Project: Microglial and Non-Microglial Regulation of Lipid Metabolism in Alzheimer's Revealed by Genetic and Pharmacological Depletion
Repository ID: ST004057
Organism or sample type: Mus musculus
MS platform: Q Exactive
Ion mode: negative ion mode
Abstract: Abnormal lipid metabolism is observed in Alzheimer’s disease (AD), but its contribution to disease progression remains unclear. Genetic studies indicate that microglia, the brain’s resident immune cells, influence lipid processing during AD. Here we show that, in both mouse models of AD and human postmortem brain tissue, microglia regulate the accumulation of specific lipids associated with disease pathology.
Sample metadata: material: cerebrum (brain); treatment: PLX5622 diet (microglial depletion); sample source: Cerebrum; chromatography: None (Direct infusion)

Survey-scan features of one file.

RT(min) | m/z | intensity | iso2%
1.41 | 917.536 | 2.6e4 | -
1.43 | 712.368 | 2.6e4 | -
1.43 | 857.607 | 2.2e4 | -
1.44 | 581.512 | 3.7e4 | -
1.44 | 602.426 | 3.6e4 | -
1.44 | 958.918 | 3.5e4 | -
1.44 | 758.386 | 3.1e4 | -
1.44 | 711.530 | 2.8e4 | -
1.44 | 828.574 | 2.7e4 | -
1.44 | 571.349 | 2.7e4 | -
1.44 | 721.479 | 2.5e4 | -
1.44 | 826.514 | 2.5e4 | -
1.45 | 779.575 | 3.8e4 | -
1.45 | 659.944 | 3.7e4 | -
1.47 | 776.940 | 3.6e4 | -
1.47 | 699.978 | 3.5e4 | -
1.47 | 714.469 | 3.1e4 | -
1.47 | 825.452 | 2.4e4 | -
1.47 | 783.534 | 2.2e4 | -
1.47 | 595.385 | 2.0e4 | -
1.47 | 733.460 | 3.2e4 | -
1.47 | 770.970 | 2.9e4 | -
1.48 | 777.561 | 3.8e4 | -
1.48 | 621.420 | 3.2e4 | -
1.48 | 617.369 | 3.0e4 | -
1.48 | 682.443 | 2.8e4 | -
1.48 | 825.930 | 1.9e4 | -
1.49 | 638.294 | 3.7e4 | -
1.49 | 564.534 | 2.9e4 | -
1.49 | 696.335 | 2.4e4 | -
1.49 | 772.546 | 2.3e4 | -
1.49 | 701.489 | 2.2e4 | -
1.49 | 927.933 | 2.0e4 | -
1.50 | 681.471 | 3.5e4 | -
1.50 | 760.545 | 2.6e4 | -
1.50 | 597.472 | 1.8e4 | -
1.51 | 786.496 | 3.8e4 | -
1.51 | 693.630 | 3.5e4 | -
1.51 | 709.941 | 2.8e4 | -
1.51 | 654.289 | 2.6e4 | -
1.51 | 908.535 | 2.5e4 | -
1.51 | 872.535 | 2.2e4 | -
1.52 | 775.503 | 3.6e4 | -
1.52 | 836.941 | 2.0e4 | -
1.52 | 584.415 | 1.8e4 | -
1.53 | 593.285 | 2.4e4 | -
1.54 | 859.471 | 2.6e4 | -
1.54 | 694.954 | 2.1e4 | -
1.55 | 713.547 | 3.9e4 | -
1.55 | 585.486 | 3.8e4 | -
1.55 | 891.594 | 3.7e4 | -
1.55 | 834.783 | 3.0e4 | -
1.55 | 912.564 | 3.0e4 | -
1.55 | 605.369 | 2.9e4 | -
1.55 | 823.558 | 2.8e4 | -
1.55 | 796.444 | 2.7e4 | -
1.55 | 571.288 | 2.5e4 | -
1.55 | 649.406 | 2.5e4 | -
1.55 | 738.958 | 2.5e4 | -
1.55 | 686.518 | 2.4e4 | -
1.55 | 696.478 | 2.4e4 | -
1.56 | 576.952 | 3.7e4 | -
1.56 | 825.452 | 3.1e4 | -
1.56 | 810.943 | 3.1e4 | -
1.56 | 795.570 | 3.1e4 | -
1.56 | 564.533 | 2.6e4 | -
1.57 | 693.807 | 2.8e4 | -
1.58 | 966.850 | 2.4e4 | -
1.58 | 986.931 | 2.2e4 | -
1.59 | 606.377 | 3.3e4 | -
1.61 | 795.476 | 3.9e4 | -
1.61 | 787.394 | 3.4e4 | -
1.61 | 604.324 | 3.0e4 | -
1.61 | 934.939 | 3.2e4 | -
1.61 | 846.546 | 2.8e4 | -
1.61 | 643.288 | 2.3e4 | -
1.62 | 559.471 | 2.8e4 | -
1.62 | 756.588 | 2.7e4 | -
1.62 | 701.490 | 2.4e4 | -
1.62 | 772.546 | 1.9e4 | -
1.63 | 723.513 | 1.9e4 | -
1.64 | 602.426 | 3.7e4 | -
1.64 | 816.530 | 3.1e4 | -
1.64 | 665.349 | 3.1e4 | -
1.64 | 721.479 | 3.1e4 | -
1.64 | 711.530 | 3.0e4 | -
1.64 | 882.847 | 2.8e4 | -
1.64 | 899.526 | 1.9e4 | -
1.65 | 678.472 | 3.3e4 | -
1.65 | 646.360 | 3.3e4 | -
1.65 | 553.278 | 2.5e4 | -
1.66 | 758.386 | 3.4e4 | -
1.66 | 634.335 | 3.4e4 | -
1.66 | 644.385 | 3.3e4 | -
1.66 | 795.977 | 3.2e4 | -
1.66 | 699.977 | 3.2e4 | -
1.66 | 916.652 | 3.1e4 | -
1.66 | 891.593 | 3.0e4 | -
1.66 | 617.355 | 3.0e4 | -
1.66 | 872.534 | 2.9e4 | -
1.66 | 812.442 | 2.9e4 | -
1.66 | 679.466 | 2.7e4 | -
1.66 | 912.564 | 2.6e4 | -
1.66 | 737.441 | 2.3e4 | -
1.66 | 869.551 | 2.0e4 | -
1.66 | 838.589 | 2.0e4 | -
1.66 | 966.849 | 1.9e4 | -
1.67 | 557.334 | 3.8e4 | -
1.67 | 755.576 | 3.3e4 | -
1.67 | 908.535 | 2.7e4 | -
1.67 | 776.940 | 2.7e4 | -
1.67 | 676.946 | 2.6e4 | -
1.67 | 944.541 | 2.6e4 | -
1.67 | 784.510 | 3.0e4 | -
1.67 | 660.386 | 2.7e4 | -
1.67 | 986.931 | 2.4e4 | -
1.69 | 694.356 | 3.4e4 | -
1.69 | 724.430 | 2.6e4 | -
1.70 | 859.471 | 2.2e4 | -
1.70 | 927.933 | 2.2e4 | -
1.71 | 595.385 | 3.6e4 | -
1.71 | 714.469 | 2.8e4 | -
1.71 | 772.546 | 1.9e4 | -
1.72 | 957.786 | 2.7e4 | -
1.72 | 702.541 | 2.2e4 | -
1.73 | 815.597 | 3.2e4 | -
1.74 | 693.900 | 2.7e4 | -
1.74 | 696.477 | 2.3e4 | -
1.74 | 828.574 | 2.1e4 | -
1.74 | 851.588 | 2.0e4 | -
1.74 | 649.406 | 1.8e4 | -
1.74 | 564.533 | 3.9e4 | -
1.74 | 613.300 | 3.4e4 | -
1.74 | 618.329 | 2.4e4 | -
1.76 | 759.463 | 3.8e4 | -
1.76 | 856.604 | 2.5e4 | -
1.76 | 740.382 | 2.4e4 | -
1.76 | 823.558 | 1.8e4 | -
1.77 | 617.369 | 2.6e4 | -
1.78 | 743.539 | 3.7e4 | -
1.78 | 682.443 | 3.2e4 | -
1.78 | 645.447 | 3.0e4 | -
1.78 | 787.394 | 2.7e4 | -
1.78 | 758.386 | 2.6e4 | -
1.78 | 958.918 | 2.5e4 | -
1.78 | 853.843 | 2.2e4 | -
1.81 | 846.546 | 3.2e4 | -
1.81 | 891.593 | 3.0e4 | -
1.81 | 827.551 | 2.0e4 | -
1.81 | 752.510 | 3.4e4 | -
1.81 | 701.528 | 2.3e4 | -
1.82 | 618.376 | 3.0e4 | -
1.82 | 934.939 | 2.1e4 | -
1.83 | 595.385 | 3.7e4 | -
1.83 | 792.934 | 2.9e4 | -
1.83 | 737.441 | 2.8e4 | -
1.84 | 795.570 | 2.7e4 | -
1.85 | 602.426 | 2.9e4 | -
1.85 | 831.593 | 2.7e4 | -
1.85 | 804.952 | 2.2e4 | -
1.86 | 856.505 | 3.1e4 | -
1.86 | 808.567 | 3.0e4 | -
1.86 | 691.526 | 2.7e4 | -
1.86 | 571.349 | 2.7e4 | -
1.86 | 894.621 | 2.4e4 | -
1.86 | 840.528 | 2.4e4 | -
1.86 | 796.542 | 2.1e4 | -
1.88 | 686.518 | 2.8e4 | -
1.88 | 825.452 | 2.7e4 | -
1.88 | 678.471 | 2.4e4 | -
1.89 | 581.273 | 3.6e4 | -
1.89 | 856.604 | 3.3e4 | -
1.89 | 934.940 | 2.8e4 | -
1.89 | 576.952 | 2.8e4 | -
1.89 | 751.525 | 2.7e4 | -
1.89 | 759.498 | 2.0e4 | -
1.89 | 869.551 | 2.0e4 | -
1.89 | 796.445 | 2.0e4 | -
1.90 | 553.278 | 3.3e4 | -
1.90 | 871.623 | 2.9e4 | -
1.90 | 973.548 | 2.8e4 | -
1.90 | 790.499 | 2.5e4 | -
1.90 | 816.529 | 2.5e4 | -
1.90 | 772.547 | 2.4e4 | -
1.90 | 768.955 | 2.0e4 | -
1.91 | 815.597 | 3.3e4 | -
1.91 | 693.957 | 3.2e4 | -
1.91 | 696.465 | 3.2e4 | -
1.91 | 717.524 | 3.1e4 | -
1.91 | 633.331 | 2.6e4 | -
1.91 | 693.914 | 2.5e4 | -
1.91 | 812.443 | 2.1e4 | -
1.92 | 858.619 | 3.3e4 | -
1.92 | 606.377 | 3.1e4 | -
1.92 | 872.535 | 3.0e4 | -
1.92 | 733.962 | 2.6e4 | -
1.92 | 912.564 | 2.3e4 | -
1.92 | 853.843 | 2.3e4 | -
1.93 | 770.969 | 3.0e4 | -
1.93 | 885.595 | 2.7e4 | -
1.93 | 597.473 | 2.1e4 | -
1.94 | 777.508 | 2.1e4 | -
1.95 | 787.393 | 2.3e4 | -
1.96 | 770.950 | 2.2e4 | -
1.97 | 676.946 | 3.1e4 | -
1.97 | 593.285 | 2.4e4 | -
1.97 | 694.056 | 2.0e4 | -
1.97 | 713.546 | 1.9e4 | -
1.98 | 683.304 | 3.4e4 | -
1.98 | 782.432 | 2.7e4 | -
1.98 | 700.985 | 2.4e4 | -
1.98 | 617.355 | 2.4e4 | -
1.98 | 711.530 | 2.0e4 | -
1.98 | 690.942 | 1.8e4 | -
1.99 | 675.940 | 2.8e4 | -
1.99 | 787.852 | 2.7e4 | -
2.02 | 908.922 | 1.9e4 | -
2.02 | 626.949 | 3.0e4 | -
2.02 | 721.479 | 2.6e4 | -
2.02 | 912.564 | 2.1e4 | -
2.03 | 586.494 | 3.6e4 | -
2.03 | 743.540 | 3.3e4 | -
2.03 | 733.412 | 3.3e4 | -
2.03 | 564.533 | 3.0e4 | -
2.03 | 682.444 | 3.0e4 | -
2.03 | 859.471 | 3.0e4 | -
2.03 | 699.977 | 2.9e4 | -
2.03 | 825.452 | 2.9e4 | -
2.03 | 905.515 | 2.5e4 | -
2.04 | 772.547 | 3.8e4 | -
2.04 | 872.635 | 3.6e4 | -
2.04 | 755.576 | 3.6e4 | -
2.04 | 694.356 | 3.5e4 | -
2.04 | 796.542 | 3.5e4 | -
2.04 | 846.546 | 3.4e4 | -
2.04 | 603.249 | 3.3e4 | -
2.04 | 816.529 | 3.2e4 | -
2.04 | 875.926 | 3.1e4 | -
2.04 | 777.509 | 3.1e4 | -
2.04 | 758.386 | 2.9e4 | -
2.04 | 789.475 | 2.9e4 | -
2.05 | 587.501 | 3.5e4 | -
2.05 | 901.542 | 3.3e4 | -
2.05 | 770.969 | 3.2e4 | -
2.06 | 602.426 | 3.2e4 | -
2.08 | 595.385 | 2.3e4 | -
2.08 | 760.547 | 2.4e4 | -
2.09 | 665.349 | 3.7e4 | -
2.09 | 790.499 | 3.0e4 | -
2.09 | 912.564 | 2.2e4 | -
2.10 | 567.272 | 2.1e4 | -
2.11 | 645.447 | 2.5e4 | -
2.11 | 986.931 | 2.4e4 | -
2.12 | 856.505 | 3.0e4 | -
2.12 | 904.650 | 1.8e4 | -
2.13 | 699.978 | 2.7e4 | -
2.13 | 902.950 | 2.2e4 | -
2.13 | 713.546 | 2.1e4 | -
2.13 | 770.468 | 2.0e4 | -
2.14 | 613.300 | 3.6e4 | -
2.14 | 696.466 | 3.5e4 | -
2.14 | 676.946 | 3.1e4 | -
2.14 | 689.392 | 3.0e4 | -
2.14 | 593.285 | 2.7e4 | -
2.14 | 881.614 | 2.1e4 | -
2.15 | 916.651 | 2.6e4 | -
2.15 | 606.377 | 3.2e4 | -
2.15 | 846.546 | 2.7e4 | -
2.15 | 727.525 | 2.4e4 | -
2.16 | 891.593 | 3.7e4 | -
2.16 | 885.592 | 3.6e4 | -
2.16 | 754.440 | 3.5e4 | -
2.16 | 742.384 | 3.4e4 | -
2.16 | 553.278 | 3.3e4 | -
2.16 | 784.510 | 3.3e4 | -
2.16 | 679.466 | 3.1e4 | -
2.16 | 654.288 | 2.6e4 | -
2.16 | 751.525 | 2.6e4 | -
2.16 | 882.847 | 2.6e4 | -
2.16 | 788.579 | 2.4e4 | -
2.16 | 872.535 | 2.3e4 | -
2.17 | 745.556 | 3.9e4 | -
2.17 | 726.943 | 3.6e4 | -
2.17 | 694.954 | 3.0e4 | -
2.17 | 858.620 | 2.8e4 | -
2.17 | 745.500 | 2.8e4 | -
2.17 | 913.527 | 2.8e4 | -
2.17 | 944.541 | 2.6e4 | -
2.20 | 775.504 | 3.8e4 | -
2.20 | 618.376 | 3.7e4 | -
2.20 | 752.512 | 3.2e4 | -
2.20 | 825.929 | 2.8e4 | -
2.20 | 770.468 | 2.4e4 | -
2.21 | 908.923 | 2.0e4 | -
2.22 | 699.977 | 3.7e4 | -
2.22 | 770.950 | 3.6e4 | -
2.22 | 851.551 | 3.3e4 | -
2.22 | 713.546 | 3.2e4 | -
2.22 | 617.355 | 3.2e4 | -
2.22 | 869.551 | 3.2e4 | -
2.22 | 725.937 | 3.1e4 | -
2.22 | 958.918 | 3.0e4 | -
2.22 | 920.939 | 3.0e4 | -
2.22 | 971.939 | 2.9e4 | -
2.22 | 675.939 | 2.9e4 | -
2.22 | 908.534 | 2.9e4 | -
2.22 | 925.923 | 2.6e4 | -
2.22 | 768.954 | 2.6e4 | -
2.22 | 787.852 | 2.6e4 | -
2.22 | 571.288 | 2.5e4 | -
2.22 | 790.499 | 3.1e4 | -
2.22 | 717.524 | 2.8e4 | -
2.22 | 898.504 | 2.6e4 | -
2.22 | 618.329 | 2.6e4 | -
2.25 | 646.360 | 3.0e4 | -
2.25 | 756.588 | 2.3e4 | -
2.26 | 787.394 | 2.7e4 | -
2.26 | 784.510 | 2.4e4 | -
2.26 | 770.528 | 2.2e4 | -
2.27 | 694.356 | 2.5e4 | -
2.27 | 592.361 | 2.2e4 | -
2.27 | 624.951 | 2.0e4 | -
2.27 | 601.360 | 1.9e4 | -
2.28 | 553.278 | 3.1e4 | -
2.28 | 585.486 | 2.8e4 | -
2.28 | 679.405 | 2.4e4 | -
2.29 | 665.349 | 2.7e4 | -
2.29 | 916.652 | 3.7e4 | -
2.29 | 559.470 | 3.5e4 | -
2.29 | 683.304 | 3.5e4 | -
2.29 | 856.506 | 2.5e4 | -
2.29 | 755.575 | 2.0e4 | -
2.30 | 871.623 | 3.7e4 | -
2.30 | 856.604 | 3.5e4 | -
2.30 | 891.593 | 3.4e4 | -
2.30 | 564.533 | 3.4e4 | -
2.30 | 675.495 | 3.3e4 | -
2.30 | 808.567 | 3.3e4 | -
2.30 | 754.440 | 3.1e4 | -
2.30 | 783.498 | 3.1e4 | -
2.30 | 678.471 | 2.8e4 | -
2.30 | 737.441 | 2.4e4 | -
2.31 | 693.562 | 3.5e4 | -
2.31 | 633.331 | 2.9e4 | -
2.32 | 828.574 | 2.3e4 | -
2.32 | 745.500 | 2.3e4 | -
2.33 | 885.501 | 3.5e4 | -
2.33 | 973.548 | 2.4e4 | -
2.34 | 789.475 | 3.9e4 | -
2.34 | 700.482 | 3.7e4 | -
2.34 | 595.384 | 3.6e4 | -
2.34 | 606.377 | 3.2e4 | -
2.34 | 944.540 | 2.7e4 | -
2.34 | 587.501 | 2.7e4 | -
2.35 | 770.970 | 3.1e4 | -
2.35 | 744.951 | 2.6e4 | -
2.35 | 817.500 | 2.3e4 | -
2.36 | 618.376 | 3.7e4 | -
2.36 | 711.530 | 3.7e4 | -
2.36 | 901.542 | 3.3e4 | -
2.36 | 690.942 | 3.3e4 | -
2.36 | 864.615 | 2.9e4 | -
2.36 | 872.535 | 2.8e4 | -
2.36 | 968.844 | 2.7e4 | -
2.36 | 954.839 | 2.7e4 | -
2.36 | 564.341 | 2.6e4 | -
2.36 | 686.855 | 2.0e4 | -
2.36 | 937.938 | 3.0e4 | -
2.36 | 617.355 | 2.2e4 | -
2.37 | 756.588 | 3.7e4 | -
2.37 | 559.471 | 3.3e4 | -
2.37 | 689.392 | 3.2e4 | -
2.37 | 565.517 | 3.2e4 | -
2.37 | 913.527 | 2.9e4 | -
2.37 | 916.652 | 2.9e4 | -
2.37 | 917.852 | 2.8e4 | -
2.37 | 812.442 | 2.7e4 | -
2.38 | 795.571 | 3.7e4 | -
2.38 | 634.335 | 3.5e4 | -
2.38 | 681.471 | 3.4e4 | -
2.38 | 602.426 | 3.4e4 | -
2.38 | 986.931 | 3.2e4 | -
2.38 | 853.843 | 3.1e4 | -
2.38 | 696.478 | 3.1e4 | -
2.38 | 583.471 | 3.0e4 | -
2.38 | 790.499 | 2.9e4 | -
2.38 | 908.535 | 2.8e4 | -
2.38 | 831.593 | 2.6e4 | -
2.38 | 796.542 | 2.5e4 | -
2.39 | 682.443 | 3.8e4 | -
2.39 | 571.289 | 2.7e4 | -
2.42 | 606.377 | 3.5e4 | -
2.42 | 723.513 | 2.0e4 | -
2.43 | 751.525 | 1.8e4 | -
2.43 | 638.294 | 2.8e4 | -
2.44 | 768.954 | 2.7e4 | -
2.44 | 624.951 | 1.9e4 | -
2.45 | 580.961 | 2.2e4 | -
2.46 | 858.925 | 2.1e4 | -
2.48 | 740.382 | 2.5e4 | -
